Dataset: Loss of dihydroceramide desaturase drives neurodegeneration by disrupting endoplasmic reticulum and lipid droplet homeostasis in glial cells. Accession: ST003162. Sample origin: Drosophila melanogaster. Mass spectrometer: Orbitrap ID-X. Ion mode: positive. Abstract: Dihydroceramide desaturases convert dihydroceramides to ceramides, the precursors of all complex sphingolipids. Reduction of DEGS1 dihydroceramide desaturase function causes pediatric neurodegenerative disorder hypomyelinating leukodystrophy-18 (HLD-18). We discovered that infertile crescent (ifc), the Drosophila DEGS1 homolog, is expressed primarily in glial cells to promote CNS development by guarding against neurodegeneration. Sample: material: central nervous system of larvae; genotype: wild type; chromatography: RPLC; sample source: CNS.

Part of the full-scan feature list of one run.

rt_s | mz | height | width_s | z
13 | 253.239 | 1.3e7 | 2 | -
13 | 338.342 | 5.7e6 | 2 | 1
13 | 226.211 | 4.3e6 | 2 | -
13 | 223.192 | 3.3e6 | 2 | 1
13 | 277.239 | 1.3e6 | 2 | 1
13 | 224.176 | 1.2e6 | 2 | -
13 | 260.212 | 1.1e6 | 2 | -
13 | 249.207 | 1.1e6 | 2 | -
13 | 206.165 | 1.0e6 | 2 | -
13 | 234.196 | 9.6e5 | 2 | -
13 | 262.228 | 8.5e5 | 2 | 1
13 | 232.181 | 8.3e5 | 2 | -
13 | 221.176 | 8.2e5 | 2 | -
13 | 252.207 | 7.7e5 | 2 | -
13 | 239.187 | 6.3e5 | 2 | -
13 | 252.226 | 5.5e5 | 2 | -
13 | 275.223 | 5.4e5 | 2 | -
13 | 288.243 | 5.2e5 | 2 | -
13 | 294.265 | 5.1e5 | 2 | -
13 | 256.202 | 4.9e5 | 2 | -
13 | 485.384 | 4.9e5 | 2 | -
13 | 204.150 | 4.8e5 | 2 | -
13 | 222.160 | 4.6e5 | 2 | -
13 | 241.202 | 4.6e5 | 2 | -
13 | 331.286 | 4.5e5 | 2 | -
13 | 295.249 | 4.5e5 | 2 | -
15 | 758.569 | 1.5e6 | 2 | 1
15 | 732.554 | 9.5e5 | 3 | 1
15 | 756.554 | 7.8e5 | 2 | 1
15 | 730.538 | 7.0e5 | 2 | 1
15 | 784.585 | 6.2e5 | 2 | 1
16 | 572.863 | 4.4e5 | 58 | 1
22 | 259.168 | 8.9e5 | 5 | 1
22 | 226.191 | 4.6e5 | 7 | 1
51 | 352.935 | 8.3e5 | 60 | -
51 | 550.881 | 5.4e5 | 58 | -
73 | 608.089 | 4.7e5 | 4 | 1
74 | 664.116 | 1.3e6 | 4 | 1
74 | 221.170 | 8.8e5 | 4 | 2
74 | 529.385 | 5.1e5 | 4 | 1
74 | 485.358 | 1.3e7 | 4 | 1
74 | 243.183 | 4.2e6 | 4 | 2
74 | 441.332 | 1.5e6 | 4 | 1
76 | 348.070 | 1.6e6 | 3 | 1
76 | 424.755 | 6.6e5 | 3 | 2
76 | 565.325 | 6.1e5 | 3 | 1
76 | 362.759 | 4.5e5 | 3 | 2
76 | 521.335 | 2.4e6 | 3 | 1
76 | 308.091 | 1.8e6 | 3 | 1
76 | 768.537 | 5.5e5 | 3 | 1
76 | 428.037 | 4.7e5 | 3 | 1
76 | 384.772 | 5.5e6 | 3 | 2
76 | 499.374 | 2.4e6 | 3 | 1
76 | 258.110 | 1.6e6 | 2 | 1
76 | 349.118 | 8.7e5 | 2 | 1
76 | 250.191 | 8.0e5 | 3 | 2
76 | 535.351 | 5.9e5 | 3 | 1
76 | 496.349 | 4.6e5 | 3 | 1
77 | 276.217 | 4.9e5 | 5 | 1
77 | 330.073 | 7.7e5 | 4 | 1
78 | 204.123 | 3.5e6 | 4 | 1
78 | 246.206 | 1.4e6 | 4 | 1
78 | 346.222 | 1.2e6 | 4 | 1
78 | 262.907 | 6.5e5 | 3 | -
78 | 352.055 | 5.2e5 | 4 | -
78 | 585.374 | 4.4e5 | 5 | 1
79 | 202.180 | 2.7e7 | 4 | 1
79 | 302.196 | 4.5e6 | 3 | 1
79 | 203.183 | 3.6e6 | 4 | 1
79 | 423.064 | 1.1e6 | 4 | 1
79 | 284.889 | 7.4e5 | 3 | -
79 | 342.847 | 6.4e5 | 3 | -
79 | 242.917 | 6.4e5 | 4 | -
79 | 485.064 | 6.2e5 | 3 | 1
79 | 574.634 | 6.2e5 | 2 | -
79 | 288.860 | 5.7e5 | 4 | -
79 | 220.935 | 5.1e5 | 5 | -
79 | 374.037 | 4.9e5 | 4 | -
79 | 365.105 | 6.7e6 | 5 | 1
79 | 222.889 | 1.4e6 | 4 | -
79 | 398.761 | 1.2e6 | 3 | -
79 | 456.720 | 1.2e6 | 2 | -
79 | 280.847 | 1.2e6 | 3 | -
79 | 338.806 | 9.9e5 | 3 | -
79 | 396.764 | 9.4e5 | 3 | -
79 | 514.679 | 8.4e5 | 2 | -
79 | 340.803 | 8.4e5 | 3 | -
79 | 256.821 | 8.3e5 | 3 | -
79 | 458.717 | 7.8e5 | 2 | -
79 | 430.697 | 7.8e5 | 2 | -
79 | 282.844 | 7.8e5 | 3 | -
79 | 454.723 | 7.4e5 | 2 | -
79 | 432.694 | 6.9e5 | 2 | -
79 | 572.637 | 6.7e5 | 2 | -
79 | 516.676 | 6.6e5 | 2 | -
79 | 254.824 | 6.4e5 | 2 | -
79 | 422.788 | 6.1e5 | 3 | -
79 | 488.655 | 5.9e5 | 2 | -
79 | 400.758 | 5.6e5 | 2 | -
79 | 490.652 | 5.5e5 | 2 | -
79 | 364.829 | 5.3e5 | 4 | -
79 | 314.779 | 5.1e5 | 2 | -
79 | 333.965 | 4.9e5 | 3 | -
79 | 512.682 | 4.8e5 | 2 | -
79 | 372.738 | 4.8e5 | 2 | -
79 | 480.747 | 4.6e5 | 3 | -
79 | 306.871 | 4.5e5 | 4 | -
79 | 214.006 | 1.7e6 | 4 | 1
79 | 216.196 | 1.3e6 | 5 | 1
79 | 271.965 | 8.2e5 | 3 | -
79 | 360.238 | 6.9e5 | 6 | 1
79 | 224.886 | 4.9e5 | 4 | -
80 | 244.871 | 1.1e6 | 4 | -
80 | 302.829 | 9.0e5 | 3 | -
80 | 392.796 | 6.0e5 | 3 | -
80 | 390.799 | 5.5e5 | 3 | -
80 | 304.826 | 5.3e5 | 3 | -
80 | 460.783 | 5.1e5 | 3 | -
80 | 208.891 | 4.7e5 | 3 | -
80 | 518.742 | 4.4e5 | 3 | -
80 | 400.827 | 8.7e5 | 3 | -
80 | 468.815 | 7.1e5 | 3 | -
80 | 528.770 | 5.9e5 | 3 | -
80 | 206.894 | 5.9e5 | 3 | -
80 | 596.758 | 5.2e5 | 3 | -
80 | 594.761 | 4.2e5 | 3 | -
81 | 216.923 | 4.5e6 | 3 | 1
81 | 410.856 | 1.4e6 | 3 | 1
81 | 546.831 | 1.0e6 | 3 | -
81 | 614.818 | 8.8e5 | 3 | 1
81 | 402.824 | 8.3e5 | 3 | -
81 | 312.858 | 7.3e5 | 4 | -
81 | 536.802 | 7.0e5 | 3 | -
81 | 342.869 | 6.5e5 | 3 | -
81 | 242.001 | 6.2e5 | 4 | -
81 | 604.790 | 6.2e5 | 3 | -
81 | 470.812 | 6.1e5 | 3 | -
81 | 538.799 | 6.1e5 | 3 | -
81 | 525.288 | 6.0e5 | 4 | 1
81 | 606.787 | 5.8e5 | 3 | -
81 | 672.777 | 4.7e5 | 3 | -
81 | 344.866 | 4.5e5 | 3 | -
81 | 526.773 | 4.2e5 | 3 | -
81 | 420.885 | 2.1e6 | 3 | 1
81 | 352.898 | 1.5e6 | 3 | -
81 | 488.872 | 1.3e6 | 3 | 1
81 | 556.860 | 1.1e6 | 3 | 1
81 | 478.844 | 1.1e6 | 3 | -
81 | 679.512 | 8.8e5 | 4 | 1
81 | 480.841 | 7.1e5 | 3 | -
81 | 254.899 | 6.5e5 | 4 | -
81 | 548.828 | 6.3e5 | 3 | -
81 | 682.806 | 5.4e5 | 3 | -
81 | 354.895 | 5.0e5 | 3 | -
81 | 569.314 | 4.8e5 | 4 | 1
81 | 226.951 | 6.7e6 | 4 | 1
81 | 272.186 | 4.0e6 | 5 | 1
81 | 430.914 | 1.9e6 | 3 | 1
81 | 219.083 | 1.7e6 | 3 | 1
81 | 362.926 | 1.3e6 | 3 | 1
81 | 498.901 | 1.0e6 | 3 | 1
81 | 624.847 | 9.2e5 | 3 | -
81 | 566.889 | 8.6e5 | 3 | 1
81 | 692.835 | 6.0e5 | 3 | -
82 | 322.887 | 6.6e5 | 3 | -
82 | 634.876 | 6.1e5 | 3 | -
82 | 481.262 | 5.6e5 | 5 | 1
83 | 393.210 | 6.2e5 | 4 | 1
83 | 437.236 | 6.1e5 | 4 | 1
83 | 242.925 | 5.0e5 | 3 | -
83 | 316.212 | 1.9e7 | 7 | 1
83 | 349.183 | 8.7e5 | 4 | 1
83 | 476.307 | 5.9e5 | 5 | 1
83 | 520.333 | 5.0e5 | 6 | -
84 | 305.157 | 3.1e6 | 3 | 1
84 | 350.196 | 4.8e5 | 4 | 1
84 | 217.105 | 2.2e7 | 4 | 1
84 | 261.131 | 1.4e7 | 3 | 1
84 | 283.175 | 7.0e5 | 4 | 1
84 | 409.183 | 6.8e5 | 5 | 1
84 | 453.210 | 5.7e5 | 5 | 1
84 | 432.280 | 5.7e5 | 5 | 1
84 | 497.236 | 4.9e5 | 5 | 1
84 | 388.254 | 4.3e5 | 5 | 1
84 | 248.222 | 4.3e5 | 5 | 1
84 | 239.149 | 3.0e6 | 4 | 1
84 | 321.131 | 1.7e6 | 6 | 1
84 | 365.157 | 8.9e5 | 6 | 1
85 | 277.105 | 5.3e6 | 6 | 1
85 | 233.079 | 6.6e6 | 6 | 1
87 | 384.772 | 1.3e6 | 3 | 2
87 | 768.537 | 4.6e5 | 3 | 1
90 | 231.099 | 2.1e6 | 6 | -
90 | 391.780 | 1.6e6 | 5 | 2
90 | 305.136 | 5.7e5 | 6 | 1
90 | 348.210 | 1.0e6 | 8 | 1
91 | 782.552 | 5.2e5 | 5 | 1
91 | 330.228 | 2.2e6 | 6 | 1
91 | 228.232 | 1.3e6 | 7 | 1
92 | 215.125 | 3.6e6 | 7 | 1
